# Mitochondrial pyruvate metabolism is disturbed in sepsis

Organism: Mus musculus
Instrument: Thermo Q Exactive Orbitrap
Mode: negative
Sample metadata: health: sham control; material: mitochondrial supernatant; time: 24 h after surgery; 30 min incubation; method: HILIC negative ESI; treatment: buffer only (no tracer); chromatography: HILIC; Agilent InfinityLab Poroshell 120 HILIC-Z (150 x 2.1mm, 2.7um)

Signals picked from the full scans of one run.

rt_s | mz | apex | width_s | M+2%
1438 | 192.139 | 1.2e6 | 28 | -
1438 | 327.263 | 1.1e6 | 23 | -
1438 | 582.449 | 7.1e5 | 14 | -
1438 | 272.149 | 1.4e6 | 24 | -
1438 | 314.215 | 5.9e5 | 21 | -
1438 | 216.132 | 3.5e5 | 15 | -
1439 | 485.322 | 1.1e6 | 16 | -
1439 | 453.216 | 5.5e5 | 14 | -
1439 | 97.066 | 4.8e5 | 18 | -
1439 | 243.170 | 3.3e5 | 50 | -
1440 | 483.307 | 2.0e6 | 12 | -
1440 | 471.307 | 9.8e5 | 18 | -
1440 | 487.302 | 4.6e5 | 19 | -
1440 | 525.318 | 4.5e5 | 24 | -
1440 | 316.138 | 3.2e5 | 35 | -
1440 | 570.412 | 3.1e5 | 11 | -
1441 | 501.281 | 3.5e5 | 34 | -
1441 | 224.092 | 2.3e6 | 16 | -
1441 | 305.134 | 7.7e5 | 17 | -
1441 | 499.302 | 3.1e5 | 9 | -
1442 | 342.063 | 5.2e6 | 17 | -
1442 | 486.289 | 4.5e6 | 12 | -
1442 | 114.092 | 1.6e6 | 23 | -
1442 | 243.136 | 1.6e6 | 15 | -
1442 | 270.087 | 1.5e6 | 127 | -
1442 | 264.123 | 7.6e5 | 13 | -
1442 | 253.191 | 6.9e5 | 17 | -
1442 | 359.253 | 3.7e5 | 59 | -
1442 | 199.153 | 3.3e5 | 15 | -
1442 | 167.071 | 3.3e5 | 25 | -
1442 | 196.134 | 5.9e6 | 19 | -
1442 | 140.108 | 1.7e6 | 18 | -
1442 | 507.269 | 8.1e5 | 11 | -
1442 | 152.144 | 4.9e5 | 17 | -
1443 | 242.132 | 2.9e6 | 9 | -
1443 | 242.130 | 1.1e6 | 11 | -
1443 | 557.344 | 9.3e5 | 15 | -
1443 | 99.009 | 8.9e5 | 8 | -
1443 | 242.129 | 6.9e5 | 10 | -
1443 | 338.126 | 5.1e5 | 14 | -
1443 | 163.061 | 3.1e5 | 7 | -
1443 | 355.258 | 1.7e6 | 15 | -
1444 | 198.150 | 2.2e6 | 20 | -
1444 | 483.270 | 6.2e5 | 11 | -
1444 | 245.146 | 4.8e5 | 16 | -
1445 | 537.318 | 1.4e6 | 13 | -
1445 | 241.155 | 4.1e5 | 80 | -
1445 | 102.028 | 3.2e5 | 10 | -
1445 | 369.274 | 3.1e5 | 4 | -
1445 | 452.213 | 3.5e6 | 17 | -
1445 | 242.133 | 2.8e6 | 15 | -
1445 | 171.158 | 1.8e6 | 17 | -
1445 | 324.141 | 1.7e6 | 14 | -
1445 | 354.190 | 1.3e6 | 16 | -
1445 | 271.084 | 9.6e5 | 73 | -
1445 | 251.131 | 6.1e5 | 14 | -
1445 | 596.428 | 4.6e5 | 14 | -
1445 | 327.116 | 3.7e5 | 14 | -
1445 | 515.297 | 3.2e5 | 11 | -
1446 | 274.201 | 2.3e6 | 17 | -
1446 | 494.333 | 3.3e5 | 13 | -
1447 | 242.146 | 2.3e6 | 10 | -
1447 | 513.354 | 1.1e6 | 13 | -
1447 | 270.206 | 2.0e6 | 14 | -
1447 | 99.009 | 7.3e5 | 4 | -
1447 | 242.151 | 7.0e5 | 7 | -
1447 | 343.063 | 4.1e5 | 18 | -
1447 | 413.301 | 4.0e5 | 44 | -
1448 | 247.154 | 4.6e5 | 16 | -
1449 | 330.227 | 1.9e6 | 15 | -
1449 | 527.333 | 7.2e5 | 19 | -
1449 | 315.227 | 4.1e5 | 25 | -
1449 | 242.147 | 1.5e6 | 9 | -
1449 | 242.149 | 8.8e5 | 5 | -
1449 | 380.246 | 3.0e5 | 12 | -
1449 | 160.893 | 3.0e5 | 59 | -
1450 | 330.146 | 3.5e5 | 13 | -
1450 | 73.029 | 5.4e6 | 3 | -
1450 | 453.217 | 4.2e5 | 4 | -
1450 | 199.108 | 3.5e5 | 15 | -
1451 | 135.045 | 3.9e5 | 136 | -
1452 | 326.159 | 9.0e5 | 27 | -
1453 | 281.186 | 1.3e6 | 34 | -
1453 | 250.107 | 3.1e5 | 8 | -
1453 | 324.191 | 7.0e5 | 15 | -
1453 | 100.926 | 3.4e5 | 602 | -
1454 | 521.323 | 1.6e6 | 15 | -
1454 | 541.349 | 1.2e6 | 31 | -
1454 | 513.318 | 3.4e5 | 33 | -
1454 | 498.362 | 3.3e5 | 9 | -
1455 | 226.137 | 2.7e6 | 9 | -
1455 | 468.315 | 3.9e5 | 13 | -
1455 | 469.291 | 1.1e7 | 11 | 4
1455 | 491.273 | 1.3e6 | 11 | -
1455 | 226.178 | 5.7e5 | 3 | -
1455 | 497.286 | 4.0e5 | 35 | -
1455 | 467.275 | 3.7e5 | 14 | -
1455 | 310.125 | 3.5e5 | 5 | -
1455 | 586.334 | 3.0e5 | 11 | -
1456 | 497.359 | 1.1e6 | 12 | -
